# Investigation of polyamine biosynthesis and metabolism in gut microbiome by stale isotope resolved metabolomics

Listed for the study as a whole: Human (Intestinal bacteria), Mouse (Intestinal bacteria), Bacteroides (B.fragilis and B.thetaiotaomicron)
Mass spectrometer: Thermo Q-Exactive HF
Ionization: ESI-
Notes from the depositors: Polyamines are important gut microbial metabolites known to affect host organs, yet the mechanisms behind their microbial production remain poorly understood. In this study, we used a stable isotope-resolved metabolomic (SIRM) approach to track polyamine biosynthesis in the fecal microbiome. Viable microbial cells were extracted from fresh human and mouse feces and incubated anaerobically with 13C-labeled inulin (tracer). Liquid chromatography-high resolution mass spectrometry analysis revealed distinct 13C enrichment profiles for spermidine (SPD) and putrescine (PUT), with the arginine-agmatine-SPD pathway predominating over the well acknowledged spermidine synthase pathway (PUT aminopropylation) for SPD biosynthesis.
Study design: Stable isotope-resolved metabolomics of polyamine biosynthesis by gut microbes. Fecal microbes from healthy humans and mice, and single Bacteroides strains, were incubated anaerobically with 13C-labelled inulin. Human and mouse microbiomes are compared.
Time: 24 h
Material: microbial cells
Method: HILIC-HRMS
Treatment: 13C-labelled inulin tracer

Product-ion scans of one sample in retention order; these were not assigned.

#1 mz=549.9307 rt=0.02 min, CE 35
240.995:100; 246.157:99; 299.596:97; 152.268:95; 120.206:95; 316.640:92; 123.779:91; 53.431:85; 64.287:80; 51.981:78; 50.643:71

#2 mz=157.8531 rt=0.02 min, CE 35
89.192:100; 67.704:97; 104.932:97; 59.676:94; 59.043:84

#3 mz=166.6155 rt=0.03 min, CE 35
77.442:100; 86.100:98; 68.582:97; 67.578:96

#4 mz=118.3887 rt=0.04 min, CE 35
65.881:100; 62.639:85

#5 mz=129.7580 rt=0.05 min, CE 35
95.980:100; 67.362:100; 78.092:100; 54.601:95; 68.048:91; 59.707:89; 59.710:84; 52.228:80

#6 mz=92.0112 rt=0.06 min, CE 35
54.647:100; 75.014:92; 62.073:89; 89.572:83; 54.135:73

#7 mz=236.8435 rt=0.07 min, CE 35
54.780:100; 145.461:99; 229.763:95; 66.251:85; 57.803:77; 69.677:76; 90.796:75; 72.202:72

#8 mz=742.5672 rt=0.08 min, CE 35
103.352:100; 163.237:92; 230.607:90; 241.521:85; 112.585:82; 97.552:78; 58.447:75

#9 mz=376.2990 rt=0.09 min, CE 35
222.851:100; 180.001:93; 145.170:90; 123.122:87; 109.108:86

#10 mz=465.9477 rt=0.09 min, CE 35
180.168:100; 84.997:99; 134.907:97; 108.915:90; 105.066:87; 106.144:82

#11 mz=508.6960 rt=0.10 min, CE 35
245.269:100; 146.057:90; 77.277:83; 55.362:71

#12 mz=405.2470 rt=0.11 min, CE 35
280.710:100; 116.090:83; 97.956:77; 61.082:70; 52.905:67

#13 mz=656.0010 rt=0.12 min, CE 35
139.065:100; 512.972:99; 305.194:88; 354.946:82; 176.225:81; 88.017:80

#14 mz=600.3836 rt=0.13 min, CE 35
343.852:100; 185.453:96; 169.935:93; 391.563:87; 187.281:79; 63.582:69

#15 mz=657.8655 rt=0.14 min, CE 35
486.363:100; 129.471:98; 129.055:96; 85.348:95; 200.648:86; 72.148:84; 112.731:84; 81.899:82; 83.738:79; 80.759:78

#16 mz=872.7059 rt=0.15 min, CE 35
469.123:100; 211.914:88; 401.998:84; 227.088:75

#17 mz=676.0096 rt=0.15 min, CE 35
229.811:100; 53.738:94; 135.652:94; 145.018:81; 51.474:76; 53.156:73

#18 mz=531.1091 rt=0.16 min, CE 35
523.421:100; 100.657:100; 479.222:94; 275.587:92; 100.414:91; 124.818:88; 65.500:77; 58.614:69

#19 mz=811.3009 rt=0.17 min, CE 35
808.984:100; 308.131:87; 767.890:80; 334.240:78

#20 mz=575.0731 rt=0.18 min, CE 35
246.721:100; 374.025:95; 94.994:93; 53.915:82

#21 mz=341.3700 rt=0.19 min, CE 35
132.469:100; 85.704:92; 62.433:87; 190.404:84; 130.446:80; 154.363:80; 134.841:79; 67.623:78; 131.224:77; 62.437:76; 62.644:76; 69.878:74; 65.423:73; 52.974:73; 53.499:72; 64.562:72

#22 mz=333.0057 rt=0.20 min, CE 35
259.258:100; 105.980:90; 200.047:88; 253.911:81; 166.130:81

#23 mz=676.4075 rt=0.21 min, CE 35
187.981:100; 92.448:86; 357.247:83; 178.929:82; 83.344:81; 78.375:79; 52.383:70

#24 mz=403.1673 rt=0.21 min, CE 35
141.745:100; 383.097:97; 87.517:94; 65.478:91; 74.194:89; 66.454:87; 66.771:85; 60.831:79; 52.991:79; 61.418:74; 50.165:73; 58.043:72

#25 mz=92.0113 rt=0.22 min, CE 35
56.691:100; 57.725:94; 87.913:87; 75.500:84; 64.142:73

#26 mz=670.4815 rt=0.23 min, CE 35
159.131:100; 274.081:92; 152.932:88; 167.056:83; 150.171:81; 173.028:81

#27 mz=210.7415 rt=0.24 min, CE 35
53.853:100; 69.547:89

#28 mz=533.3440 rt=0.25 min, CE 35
341.317:100; 105.979:98; 374.035:92; 200.038:78

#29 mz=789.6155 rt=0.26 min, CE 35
230.240:100; 114.041:97; 381.277:89; 102.938:83

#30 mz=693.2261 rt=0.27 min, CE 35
513.954:100; 202.108:99; 360.418:98; 75.982:90

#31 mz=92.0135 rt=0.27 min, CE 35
72.495:100; 50.271:99

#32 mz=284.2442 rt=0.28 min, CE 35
124.582:100; 57.489:84

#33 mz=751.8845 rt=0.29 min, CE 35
509.716:100; 185.944:90; 468.864:82; 60.041:79

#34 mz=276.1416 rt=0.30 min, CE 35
172.953:100; 162.550:99; 80.625:98; 107.348:97; 68.665:82; 51.726:70

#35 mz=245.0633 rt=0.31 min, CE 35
175.839:100; 100.029:96; 158.836:89; 50.031:88; 200.164:85

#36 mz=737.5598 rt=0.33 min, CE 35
561.546:100; 209.870:97; 119.480:92; 70.712:79; 52.474:71

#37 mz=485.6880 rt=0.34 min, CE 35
60.802:100; 109.407:100; 178.445:99; 179.592:97; 117.529:95; 128.531:94; 91.550:94; 338.646:92; 103.729:90; 61.086:90; 72.997:78

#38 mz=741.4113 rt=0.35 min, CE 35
652.944:100; 620.414:98; 532.914:94; 420.518:88; 593.865:87; 85.933:82; 185.901:77; 95.870:74

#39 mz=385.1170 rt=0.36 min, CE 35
290.959:100; 79.873:85; 230.522:84; 101.501:83; 272.627:78; 69.304:75; 123.849:74; 67.739:72; 58.140:63

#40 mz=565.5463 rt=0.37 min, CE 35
322.333:100; 476.903:94; 108.781:94; 96.528:93; 98.985:88; 53.321:86; 61.347:86; 77.552:84; 64.658:79; 55.512:79; 57.123:78

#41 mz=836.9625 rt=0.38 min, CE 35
541.914:100; 283.991:91; 755.942:88; 474.343:84; 139.882:83

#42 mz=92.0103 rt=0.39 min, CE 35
85.994:100; 65.986:96; 53.007:92; 57.064:85

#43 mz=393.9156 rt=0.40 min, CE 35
102.217:100; 358.118:98; 115.544:93; 99.699:91; 118.755:89; 110.300:87; 92.411:85; 105.673:81; 84.588:80; 90.582:79; 77.230:78; 81.798:76

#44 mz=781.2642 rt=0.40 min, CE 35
594.310:100; 527.167:98; 249.816:96; 183.199:88

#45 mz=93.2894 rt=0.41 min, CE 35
88.983:100; 60.530:80

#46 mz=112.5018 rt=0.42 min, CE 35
110.091:100; 69.273:88; 54.714:84; 99.303:80; 57.502:65

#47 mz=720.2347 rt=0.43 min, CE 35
263.967:100; 66.169:82; 50.699:81

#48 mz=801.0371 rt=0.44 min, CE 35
318.652:100; 454.533:87; 752.340:86; 101.656:84; 284.338:80; 93.275:66; 72.669:65

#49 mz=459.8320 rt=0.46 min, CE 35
106.537:100; 379.713:94; 50.969:92; 305.041:91; 301.569:86; 58.548:77; 57.381:76; 66.876:75

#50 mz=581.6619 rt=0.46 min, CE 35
82.406:100; 123.753:89; 329.685:85; 150.115:83; 82.415:80; 82.301:79; 79.980:78; 85.163:77; 74.136:75

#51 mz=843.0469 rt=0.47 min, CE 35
514.192:100; 313.245:92; 402.988:90; 275.141:86; 552.213:81

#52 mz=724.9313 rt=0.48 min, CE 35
79.773:100; 65.205:99; 136.670:97; 129.610:97; 133.147:94; 88.865:91; 52.081:89; 58.792:86; 61.707:82

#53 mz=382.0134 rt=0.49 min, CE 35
174.137:100; 98.042:91; 348.041:84; 198.872:78; 55.922:74; 82.938:73

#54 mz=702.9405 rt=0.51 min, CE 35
174.351:100; 264.463:93; 63.013:85; 106.214:83; 50.242:69; 53.583:67

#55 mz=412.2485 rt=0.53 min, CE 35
340.330:100; 247.162:99; 159.843:98; 341.148:96; 231.742:90; 129.165:84; 97.088:79; 55.899:77; 86.923:76

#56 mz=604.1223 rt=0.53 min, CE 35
565.439:100; 500.957:80; 194.991:75; 67.941:74

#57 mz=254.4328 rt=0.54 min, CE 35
159.895:100; 252.422:99; 123.533:97; 130.229:90; 83.837:87; 114.200:85; 91.448:85; 62.423:84; 93.419:77; 63.509:76

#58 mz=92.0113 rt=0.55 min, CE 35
63.361:100; 51.051:89; 59.556:78

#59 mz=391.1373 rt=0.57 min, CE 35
201.372:100; 118.805:89; 52.833:82

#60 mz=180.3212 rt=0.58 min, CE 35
101.022:100; 71.012:98; 89.022:97; 99.923:61; 59.012:52; 137.022:52; 93.032:52; 137.034:46; 73.027:42; 136.038:22; 119.033:17; 109.027:11; 79.955:9; 61.061:9; 73.032:8; 55.930:8

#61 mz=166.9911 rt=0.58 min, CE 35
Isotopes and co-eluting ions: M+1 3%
68.994:100; 166.991:9

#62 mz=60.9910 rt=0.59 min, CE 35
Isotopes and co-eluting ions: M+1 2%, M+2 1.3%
60.991:100

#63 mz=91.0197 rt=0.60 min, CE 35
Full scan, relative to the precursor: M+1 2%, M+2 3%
74.989:100; 91.020:26; 59.965:5; 75.988:4

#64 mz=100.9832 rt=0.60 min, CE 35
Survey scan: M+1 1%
56.994:100; 60.991:36; 61.986:8

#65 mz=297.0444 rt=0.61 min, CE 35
297.044:100; 149.007:87; 264.982:54; 281.013:29; 265.983:10; 282.993:9; 150.007:6; 282.013:6; 223.026:6

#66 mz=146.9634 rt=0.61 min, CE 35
61.986:100

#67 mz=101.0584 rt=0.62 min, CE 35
101.058:100; 56.994:87; 60.991:34; 61.986:6

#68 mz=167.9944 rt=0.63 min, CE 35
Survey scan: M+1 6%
68.994:100

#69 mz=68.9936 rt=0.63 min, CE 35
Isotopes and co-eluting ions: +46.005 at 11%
68.994:100; 68.012:1

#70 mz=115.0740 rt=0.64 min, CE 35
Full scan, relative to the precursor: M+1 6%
115.074:100; 71.012:28; 83.012:24

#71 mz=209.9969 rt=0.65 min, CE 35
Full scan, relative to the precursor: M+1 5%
166.052:100; 68.993:72; 166.991:60; 121.027:51; 104.994:12; 154.866:9; 124.072:9; 91.998:8

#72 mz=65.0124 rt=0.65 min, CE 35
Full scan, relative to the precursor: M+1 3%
65.012:100; 63.991:5; 64.005:1

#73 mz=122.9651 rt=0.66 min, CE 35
56.994:100; 59.983:28; 52.017:19; 80.012:10; 94.035:9

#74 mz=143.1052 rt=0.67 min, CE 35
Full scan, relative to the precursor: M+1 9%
143.105:100; 99.924:5; 99.043:3; 83.011:1; 78.998:1; 100.924:1; 99.080:1; 83.920:1; 114.053:1; 78.077:1; 59.012:1
